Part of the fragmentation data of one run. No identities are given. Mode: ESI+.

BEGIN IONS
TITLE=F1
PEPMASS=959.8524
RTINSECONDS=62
761.6877 100
812.1749 89
826.6472 94
837.6256 91
848.5837 72
849.6509 74
849.7843 85
850.8116 94
874.1057 79
882.0920 81
END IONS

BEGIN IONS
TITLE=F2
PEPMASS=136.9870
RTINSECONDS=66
86.0433 5
97.9967 63
99.9899 6
107.0019 77
115.0015 6
116.0063 100
117.0063 5
119.0095 5
125.0117 15
134.9795 8
END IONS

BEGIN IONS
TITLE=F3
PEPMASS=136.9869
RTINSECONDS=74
89.9801 13
97.9958 79
106.9746 8
107.0018 100
108.0010 14
109.0012 8
116.0067 99
116.9318 9
117.0046 11
125.0107 10
END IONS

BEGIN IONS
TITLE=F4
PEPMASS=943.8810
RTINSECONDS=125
411.8597 73
731.6912 71
738.6857 59
786.2779 73
797.6827 100
831.5746 63
847.5792 63
848.7850 59
865.3048 62
876.1767 56
END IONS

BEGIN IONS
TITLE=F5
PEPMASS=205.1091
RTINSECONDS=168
48.9737 22
105.0727 35
125.0268 23
161.1403 21
162.9740 65
164.0726 24
178.1230 100
179.1247 27
180.9859 45
194.1361 21
END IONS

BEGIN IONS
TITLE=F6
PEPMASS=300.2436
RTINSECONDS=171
111.1189 34
140.1452 48
250.1004 36
251.1529 36
253.1550 41
257.2513 100
264.0845 40
276.1023 35
298.1316 43
298.1567 45
END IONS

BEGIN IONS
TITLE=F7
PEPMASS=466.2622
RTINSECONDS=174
199.1561 18
286.1306 16
319.2446 24
337.2519 23
412.2856 100
413.2865 28
430.2972 84
431.2984 39
448.3096 40
463.7597 16
END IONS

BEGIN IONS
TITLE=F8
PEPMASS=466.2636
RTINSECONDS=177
337.2522 28
339.1936 11
412.2854 100
413.2890 40
414.2888 16
430.2944 59
431.2997 37
432.3050 11
448.3129 12
449.3076 14
END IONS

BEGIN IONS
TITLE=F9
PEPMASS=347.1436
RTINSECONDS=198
119.0722 76
219.0493 100
263.1246 75
265.0676 79
283.0681 76
298.9509 79
309.2878 89
314.2997 80
345.1649 83
345.2398 87
END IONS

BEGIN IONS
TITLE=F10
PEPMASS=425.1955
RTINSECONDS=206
116.0508 45
203.1312 100
220.9369 46
248.1182 45
288.9232 56
293.1291 43
341.3672 44
355.6991 44
363.3531 51
389.7059 45
END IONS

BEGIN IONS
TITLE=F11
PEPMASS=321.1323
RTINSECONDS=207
162.9749 100
209.1015 55
223.1214 81
240.9865 87
267.1206 56
278.9106 70
280.1053 54
301.2128 62
319.2239 89
321.1339 83
END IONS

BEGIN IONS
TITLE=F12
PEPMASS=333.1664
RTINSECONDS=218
135.0552 22
172.0053 26
228.1056 23
238.1187 27
268.1209 68
282.1578 27
290.1129 59
327.1209 26
331.1878 100
333.1676 55
END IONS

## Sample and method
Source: Cyanobacteria
Acquired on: maXis
Preparation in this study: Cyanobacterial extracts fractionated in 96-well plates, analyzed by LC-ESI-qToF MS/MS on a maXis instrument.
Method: LC-ESI-qToF MS/MS, maXis
Dataset: Cyanobacteria
Repository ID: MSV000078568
